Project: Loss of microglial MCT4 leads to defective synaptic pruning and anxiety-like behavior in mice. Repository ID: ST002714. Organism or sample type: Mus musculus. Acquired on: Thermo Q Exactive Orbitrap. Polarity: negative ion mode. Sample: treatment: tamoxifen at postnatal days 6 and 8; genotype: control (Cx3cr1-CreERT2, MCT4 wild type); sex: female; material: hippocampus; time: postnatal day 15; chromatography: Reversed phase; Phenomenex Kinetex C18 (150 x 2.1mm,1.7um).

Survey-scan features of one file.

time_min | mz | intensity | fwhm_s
0.83 | 448.867 | 2.0e4 | 2
0.83 | 296.882 | 2.0e4 | 3
0.83 | 257.065 | 1.9e4 | 5
0.83 | 203.018 | 1.8e4 | 3
0.83 | 432.893 | 1.6e4 | 5
0.83 | 530.813 | 1.5e4 | 2
0.83 | 266.911 | 1.2e4 | 4
0.83 | 394.859 | 1.1e4 | 2
0.83 | 232.965 | 9.0e3 | 4
0.84 | 264.913 | 9.1e4 | 3
0.84 | 348.874 | 5.7e4 | 3
0.84 | 332.901 | 3.5e4 | 2
0.84 | 252.913 | 3.2e4 | 4
0.84 | 350.833 | 3.1e4 | 3
0.84 | 364.848 | 3.0e4 | 3
0.84 | 212.920 | 2.4e4 | 3
0.84 | 219.014 | 2.4e4 | 3
0.84 | 268.887 | 2.4e4 | 3
0.84 | 218.992 | 2.3e4 | 3
0.84 | 336.874 | 2.2e4 | 2
0.84 | 416.862 | 2.1e4 | 3
0.84 | 432.836 | 2.0e4 | 3
0.84 | 289.067 | 2.0e4 | 4
0.84 | 236.939 | 1.9e4 | 3
0.84 | 322.838 | 1.7e4 | 3
0.84 | 352.849 | 1.6e4 | 2
0.84 | 434.851 | 1.5e4 | 2
0.84 | 282.885 | 1.4e4 | 3
0.84 | 304.905 | 1.4e4 | 3
0.84 | 364.869 | 1.4e4 | 2
0.84 | 320.879 | 1.4e4 | 4
0.84 | 350.873 | 1.4e4 | 2
0.84 | 300.964 | 1.4e4 | 5
0.84 | 402.846 | 1.4e4 | 3
0.84 | 264.028 | 1.3e4 | 2
0.84 | 316.926 | 1.2e4 | 2
0.84 | 336.856 | 1.2e4 | 3
0.84 | 136.027 | 9.4e3 | 3
0.84 | 218.022 | 9.2e3 | 2
0.84 | 374.851 | 9.1e3 | 2
0.84 | 266.872 | 8.6e4 | 4
0.84 | 234.923 | 6.6e4 | 4
0.84 | 334.859 | 5.2e4 | 3
0.84 | 306.864 | 3.3e4 | 3
0.84 | 318.885 | 3.2e4 | 3
0.84 | 290.890 | 2.9e4 | 3
0.84 | 172.986 | 2.3e4 | 4
0.84 | 268.870 | 2.0e4 | 4
0.84 | 418.820 | 1.6e4 | 2
0.84 | 320.822 | 1.5e4 | 3
0.84 | 388.810 | 1.4e4 | 3
0.84 | 320.900 | 1.3e4 | 3
0.84 | 302.911 | 1.2e4 | 3
0.84 | 267.963 | 1.1e4 | 4
0.84 | 390.825 | 1.0e4 | 2
0.84 | 286.874 | 9.7e3 | 3
0.85 | 178.941 | 7.9e4 | 7
0.85 | 160.948 | 7.0e4 | 5
0.85 | 222.902 | 6.5e4 | 4
0.85 | 168.951 | 5.3e4 | 4
0.85 | 206.928 | 5.0e4 | 4
0.85 | 192.957 | 4.7e4 | 6
0.85 | 166.935 | 4.1e4 | 4
0.85 | 182.909 | 4.0e4 | 3
0.85 | 180.930 | 3.9e4 | 5
0.85 | 214.048 | 3.8e4 | 3
0.85 | 238.876 | 3.8e4 | 4
0.85 | 164.956 | 3.3e4 | 14
0.85 | 184.925 | 3.1e4 | 4
0.85 | 216.897 | 2.8e4 | 4
0.85 | 198.074 | 2.8e4 | 4
0.85 | 304.848 | 2.7e4 | 4
0.85 | 152.977 | 2.6e4 | 7
0.85 | 123.979 | 2.6e4 | 5
0.85 | 288.874 | 2.4e4 | 4
0.85 | 196.925 | 2.3e4 | 5
0.85 | 228.064 | 2.1e4 | 6
0.85 | 102.961 | 1.9e4 | 7
0.85 | 180.951 | 1.9e4 | 6
0.85 | 282.866 | 1.8e4 | 3
0.85 | 230.913 | 1.7e4 | 7
0.85 | 252.895 | 1.7e4 | 4
0.85 | 220.944 | 1.3e4 | 6
0.85 | 218.949 | 1.3e4 | 4
0.85 | 228.915 | 1.2e4 | 3
0.85 | 266.892 | 1.2e4 | 3
0.85 | 224.900 | 1.1e4 | 3
0.85 | 190.954 | 1.0e4 | 4
0.85 | 102.955 | 1.0e4 | 5
0.85 | 118.929 | 9.8e3 | 5
0.85 | 118.956 | 9.4e3 | 8
0.85 | 205.034 | 9.1e3 | 9
0.85 | 274.916 | 9.1e3 | 3
0.85 | 211.059 | 9.1e3 | 4
0.85 | 198.049 | 8.9e3 | 5
0.85 | 300.859 | 8.7e3 | 3
0.85 | 284.885 | 8.6e3 | 3
0.85 | 336.817 | 7.5e3 | 2
0.85 | 342.915 | 7.4e3 | 2
0.85 | 272.901 | 6.3e3 | 3
0.85 | 326.941 | 5.7e3 | 2
0.85 | 326.883 | 5.7e3 | 5
0.86 | 220.886 | 7.3e4 | 5
0.86 | 162.967 | 6.8e4 | 51
0.86 | 236.861 | 6.0e4 | 4
0.86 | 208.118 | 4.1e4 | 5
0.86 | 194.102 | 3.5e4 | 5
0.86 | 198.904 | 1.9e4 | 4
0.86 | 276.853 | 1.9e4 | 3
0.86 | 236.917 | 1.8e4 | 5
0.86 | 72.968 | 1.7e4 | 9
0.86 | 182.930 | 1.5e4 | 7
0.86 | 238.859 | 1.2e4 | 4
0.86 | 384.995 | 1.2e4 | 8
0.86 | 214.939 | 1.1e4 | 18
0.86 | 223.972 | 9.7e3 | 5
0.86 | 258.953 | 9.6e3 | 5
0.86 | 318.864 | 9.6e3 | 2
0.86 | 95.984 | 9.4e3 | 8
0.86 | 222.885 | 9.3e3 | 5
0.86 | 202.912 | 9.1e3 | 4
0.86 | 251.989 | 8.5e3 | 5
0.86 | 145.013 | 7.7e3 | 7
0.86 | 218.886 | 7.4e3 | 3
0.86 | 342.825 | 7.3e3 | 3
0.86 | 216.928 | 7.1e3 | 8
0.86 | 238.845 | 6.8e3 | 4
0.86 | 256.919 | 6.5e3 | 10
0.86 | 302.890 | 6.3e3 | 2
0.87 | 222.134 | 5.6e4 | 5
0.87 | 184.001 | 2.3e4 | 9
0.87 | 200.923 | 2.0e4 | 6
0.87 | 260.879 | 1.7e4 | 4
0.87 | 188.902 | 1.3e4 | 6
0.87 | 270.003 | 1.3e4 | 6
0.87 | 303.083 | 1.1e4 | 5
0.87 | 244.938 | 1.0e4 | 10
0.87 | 183.017 | 9.9e3 | 5
0.87 | 207.998 | 9.6e3 | 13
0.87 | 255.987 | 8.9e3 | 5
0.87 | 348.043 | 8.8e3 | 22
0.87 | 168.017 | 8.2e3 | 5
0.87 | 174.917 | 8.1e3 | 6
0.87 | 284.873 | 7.9e3 | 3
0.87 | 232.902 | 7.5e3 | 6
0.87 | 184.946 | 7.4e3 | 5
0.87 | 169.985 | 6.2e3 | 5
0.87 | 190.891 | 5.5e3 | 2
0.87 | 195.085 | 4.9e3 | 3
0.88 | 178.933 | 2.6e4 | 8
0.88 | 204.912 | 2.4e4 | 6
0.88 | 142.997 | 1.8e4 | 7
0.88 | 172.928 | 1.4e4 | 8
0.88 | 134.924 | 1.3e4 | 8
0.88 | 232.892 | 1.1e4 | 5
0.88 | 306.076 | 1.1e4 | 14
0.88 | 147.048 | 1.1e4 | 23
0.88 | 286.948 | 1.0e4 | 8
0.88 | 268.899 | 9.8e3 | 8
0.88 | 244.905 | 8.6e3 | 8
0.88 | 254.874 | 8.5e3 | 5
0.88 | 194.876 | 8.4e3 | 9
0.88 | 282.857 | 7.2e3 | 4
0.88 | 312.868 | 6.9e3 | 4
0.88 | 167.042 | 6.5e3 | 6
0.88 | 211.996 | 6.4e3 | 5
0.88 | 175.043 | 6.1e3 | 25
0.89 | 133.013 | 4.0e4 | 16
0.89 | 118.049 | 7.9e3 | 14
0.89 | 117.018 | 7.7e3 | 42
0.89 | 162.959 | 7.5e3 | 20
0.89 | 180.939 | 5.9e3 | 8
0.90 | 100.984 | 4.6e4 | 45
0.90 | 150.946 | 2.4e4 | 13
0.90 | 194.936 | 2.3e4 | 16
0.90 | 210.913 | 1.2e4 | 11
0.90 | 200.911 | 1.2e4 | 12
0.90 | 138.940 | 1.1e4 | 7
0.90 | 228.906 | 9.1e3 | 16
0.90 | 254.862 | 7.6e3 | 8
0.90 | 272.933 | 7.2e3 | 11
0.90 | 296.894 | 7.1e3 | 8
0.90 | 146.064 | 6.6e3 | 6
0.90 | 230.922 | 6.2e3 | 11
0.90 | 154.883 | 5.1e3 | 4
0.90 | 173.015 | 6.8e3 | 10
0.91 | 238.888 | 1.2e4 | 13
0.91 | 198.961 | 6.5e3 | 6
0.91 | 208.985 | 5.1e3 | 7
0.92 | 118.950 | 8.4e3 | 24
0.92 | 214.927 | 6.6e3 | 14
0.92 | 154.011 | 4.4e3 | 8
0.92 | 83.012 | 4.1e3 | 5
0.92 | 156.004 | 3.3e3 | 3
0.93 | 129.018 | 2.3e4 | 7
0.93 | 172.916 | 1.4e4 | 15
0.93 | 94.982 | 4.5e3 | 3
0.94 | 140.034 | 3.8e3 | 8
0.95 | 158.892 | 1.4e4 | 42
0.95 | 130.050 | 9.2e3 | 26
0.95 | 362.050 | 8.9e3 | 22
0.95 | 98.972 | 5.2e3 | 4
0.95 | 96.965 | 4.4e3 | 9
0.96 | 226.996 | 1.4e4 | 17
0.96 | 97.003 | 1.1e4 | 22
0.96 | 290.944 | 1.0e4 | 11
0.96 | 345.023 | 9.6e3 | 9
0.96 | 168.042 | 9.4e3 | 22
0.96 | 187.108 | 8.4e3 | 6
0.96 | 369.021 | 7.4e3 | 22
0.96 | 212.910 | 6.5e3 | 30
0.96 | 373.016 | 5.9e3 | 3
0.96 | 228.993 | 5.0e3 | 4
0.97 | 100.998 | 4.4e4 | 4
0.97 | 289.055 | 3.7e4 | 3
0.97 | 305.029 | 3.5e4 | 3
0.97 | 335.061 | 3.5e4 | 3
0.97 | 351.034 | 2.9e4 | 4
0.97 | 365.050 | 2.4e4 | 3
0.97 | 268.070 | 1.4e4 | 3
0.97 | 90.008 | 1.2e4 | 22
0.97 | 115.002 | 1.2e4 | 26
0.97 | 323.029 | 1.1e4 | 5
0.97 | 351.055 | 9.8e3 | 3
0.97 | 99.990 | 9.2e3 | 7
0.97 | 349.076 | 8.8e3 | 2
0.97 | 354.061 | 7.7e3 | 28
0.97 | 411.046 | 7.2e3 | 2
0.97 | 136.033 | 6.7e3 | 3
0.97 | 149.046 | 6.2e3 | 39
0.97 | 236.887 | 4.9e3 | 6
0.97 | 227.067 | 1.2e4 | 3
0.97 | 116.931 | 4.6e3 | 3
0.98 | 282.084 | 6.7e4 | 3
0.98 | 166.061 | 8.6e3 | 24
0.98 | 229.011 | 6.6e3 | 22
0.99 | 138.979 | 7.6e3 | 37
0.99 | 175.061 | 5.6e3 | 24
1.00 | 134.046 | 5.0e4 | 11
1.00 | 88.986 | 9.4e3 | 37
1.01 | 130.040 | 1.7e4 | 62
1.01 | 84.019 | 1.1e4 | 36
1.01 | 342.087 | 9.3e3 | 8
1.01 | 178.962 | 7.1e3 | 43
1.01 | 213.907 | 6.9e3 | 37
1.01 | 150.030 | 6.2e3 | 42
1.01 | 96.055 | 5.6e3 | 33
1.01 | 138.018 | 4.0e3 | 21
1.01 | 112.014 | 3.9e3 | 4
1.02 | 91.029 | 7.3e4 | 55
1.02 | 137.034 | 1.8e4 | 45
1.02 | 138.066 | 1.1e4 | 33
1.02 | 196.900 | 9.9e3 | 22
1.02 | 163.061 | 8.9e3 | 9
1.02 | 175.995 | 8.3e3 | 50
1.02 | 229.998 | 7.7e3 | 22
1.02 | 178.061 | 7.1e3 | 32
1.02 | 356.103 | 4.3e3 | 5
1.02 | 281.910 | 4.0e3 | 5
1.02 | 182.988 | 3.8e3 | 8
1.03 | 95.979 | 4.3e4 | 48
1.03 | 76.968 | 4.1e4 | 46
1.03 | 93.008 | 1.3e4 | 41
1.03 | 65.997 | 1.1e4 | 34
1.03 | 156.000 | 9.7e3 | 50
1.03 | 119.024 | 9.7e3 | 39
1.03 | 136.961 | 8.3e3 | 17
1.03 | 110.043 | 7.9e3 | 44
1.03 | 145.051 | 7.7e3 | 16
1.03 | 383.114 | 7.7e3 | 3
1.03 | 171.005 | 6.3e3 | 31
1.03 | 192.919 | 5.5e3 | 25
1.03 | 109.003 | 4.6e3 | 28
1.03 | 154.974 | 4.5e3 | 14
1.03 | 125.059 | 3.8e3 | 4
1.03 | 136.050 | 3.7e4 | 46
1.03 | 108.019 | 3.5e4 | 49
1.03 | 174.946 | 2.7e4 | 36
1.03 | 105.044 | 1.7e4 | 39
1.03 | 161.893 | 1.6e4 | 44
1.03 | 129.029 | 1.4e4 | 53
1.03 | 107.035 | 1.2e4 | 32
1.03 | 115.013 | 1.1e4 | 51
1.03 | 242.979 | 1.1e4 | 51
1.03 | 152.045 | 1.0e4 | 46
1.03 | 81.044 | 9.1e3 | 21
1.03 | 76.986 | 8.7e3 | 41
1.03 | 76.002 | 6.6e3 | 47
1.03 | 135.019 | 6.3e3 | 44
1.03 | 153.029 | 4.9e3 | 20
1.03 | 176.959 | 4.9e3 | 13
1.03 | 190.929 | 4.6e3 | 36
1.03 | 241.082 | 4.5e3 | 7
1.03 | 299.098 | 4.5e3 | 6
1.03 | 128.045 | 4.4e3 | 6
1.03 | 141.984 | 4.3e3 | 9
1.04 | 92.024 | 8.0e4 | 52
1.04 | 99.924 | 1.2e4 | 61
1.04 | 189.979 | 7.5e3 | 51
1.04 | 134.938 | 5.5e3 | 17
1.04 | 98.972 | 5.3e3 | 12
1.04 | 100.932 | 3.8e3 | 17
1.05 | 107.024 | 4.4e4 | 50
1.05 | 134.035 | 2.2e4 | 52
1.05 | 140.045 | 1.9e4 | 25
1.05 | 139.050 | 1.6e4 | 52
1.05 | 98.970 | 1.3e4 | 28
1.05 | 69.016 | 8.1e3 | 51
1.05 | 133.039 | 7.3e3 | 23
1.05 | 121.050 | 6.1e3 | 18
1.05 | 124.039 | 6.1e3 | 50
1.05 | 161.045 | 4.8e3 | 8
1.05 | 218.998 | 4.1e3 | 11
1.05 | 216.991 | 3.9e3 | 8
1.05 | 167.019 | 3.8e3 | 5
1.05 | 94.039 | 3.8e3 | 7
1.06 | 122.035 | 5.0e4 | 47
1.06 | 154.946 | 2.4e4 | 44
1.06 | 123.019 | 1.3e4 | 47
1.06 | 124.014 | 1.2e4 | 23
1.06 | 164.045 | 1.1e4 | 33
1.06 | 120.019 | 9.5e3 | 27
1.06 | 155.045 | 9.5e3 | 38
1.06 | 131.045 | 6.5e3 | 49
1.06 | 157.051 | 5.0e3 | 8
1.06 | 159.066 | 3.9e3 | 6
1.07 | 153.066 | 4.0e3 | 12
1.08 | 125.034 | 3.7e4 | 52
1.08 | 365.135 | 2.6e4 | 7
1.08 | 103.002 | 1.5e4 | 40
1.08 | 164.894 | 1.4e4 | 44
1.08 | 240.943 | 1.4e4 | 23
1.08 | 169.061 | 1.3e4 | 57
1.08 | 150.066 | 1.2e4 | 34
1.08 | 88.002 | 1.1e4 | 51
1.08 | 138.029 | 1.0e4 | 33
1.08 | 66.008 | 8.3e3 | 41
1.08 | 104.024 | 8.0e3 | 41
1.08 | 200.880 | 7.7e3 | 47
1.08 | 96.019 | 7.6e3 | 46
1.08 | 116.024 | 5.9e3 | 25
1.08 | 192.948 | 5.8e3 | 36
1.08 | 240.870 | 5.5e3 | 33
1.08 | 112.002 | 5.0e3 | 30
1.08 | 185.081 | 4.9e3 | 12
1.08 | 112.014 | 4.8e3 | 7
1.08 | 202.996 | 4.7e3 | 9
1.08 | 206.949 | 4.1e3 | 5
1.09 | 172.957 | 9.1e4 | 46
1.09 | 134.972 | 4.4e4 | 45
1.09 | 124.050 | 4.1e4 | 67
1.09 | 136.890 | 4.1e4 | 33
1.09 | 150.937 | 2.6e4 | 40
1.09 | 156.942 | 1.9e4 | 41
1.09 | 192.910 | 7.7e3 | 37
1.09 | 111.055 | 7.5e3 | 34
1.09 | 79.029 | 7.4e3 | 35
1.09 | 254.959 | 7.0e3 | 36
1.09 | 363.034 | 6.5e3 | 24
1.09 | 158.957 | 5.8e3 | 7
1.09 | 83.026 | 4.7e3 | 6
1.09 | 156.954 | 4.6e3 | 16
1.09 | 168.988 | 3.8e3 | 7
1.09 | 87.018 | 2.4e4 | 75
1.09 | 226.927 | 1.0e4 | 25
1.09 | 173.956 | 8.8e3 | 45
1.09 | 184.937 | 8.7e3 | 45
1.09 | 230.904 | 6.3e3 | 34
1.09 | 155.902 | 5.6e3 | 35
1.09 | 146.035 | 5.0e3 | 31
1.09 | 160.060 | 4.7e3 | 42
1.09 | 276.955 | 4.6e3 | 12
1.09 | 149.059 | 4.3e3 | 5
1.09 | 98.954 | 4.1e3 | 4
1.09 | 151.061 | 3.5e3 | 3
1.10 | 84.008 | 3.9e4 | 53
1.10 | 152.926 | 1.6e4 | 33
1.10 | 180.921 | 1.2e4 | 28
1.10 | 156.920 | 1.1e4 | 37
1.10 | 94.028 | 1.0e4 | 54
1.10 | 202.002 | 6.3e3 | 22
1.10 | 116.931 | 5.3e3 | 19
1.10 | 244.982 | 4.4e3 | 4
1.10 | 142.061 | 3.5e3 | 7
1.11 | 135.893 | 1.4e4 | 33
1.11 | 126.018 | 6.3e3 | 45
1.11 | 188.980 | 4.6e3 | 4
1.11 | 234.872 | 4.3e3 | 7
1.11 | 256.995 | 4.1e3 | 38
1.11 | 156.065 | 3.8e3 | 4
1.12 | 96.975 | 1.4e4 | 39
1.12 | 215.009 | 4.6e3 | 5
1.13 | 73.039 | 1.1e4 | 45
1.13 | 137.890 | 6.4e3 | 20
1.13 | 196.894 | 6.4e3 | 26
1.13 | 285.083 | 4.3e3 | 5
1.13 | 96.965 | 3.6e3 | 11
1.14 | 96.976 | 2.2e4 | 47
1.14 | 116.053 | 5.1e3 | 40
1.15 | 141.066 | 5.9e3 | 53
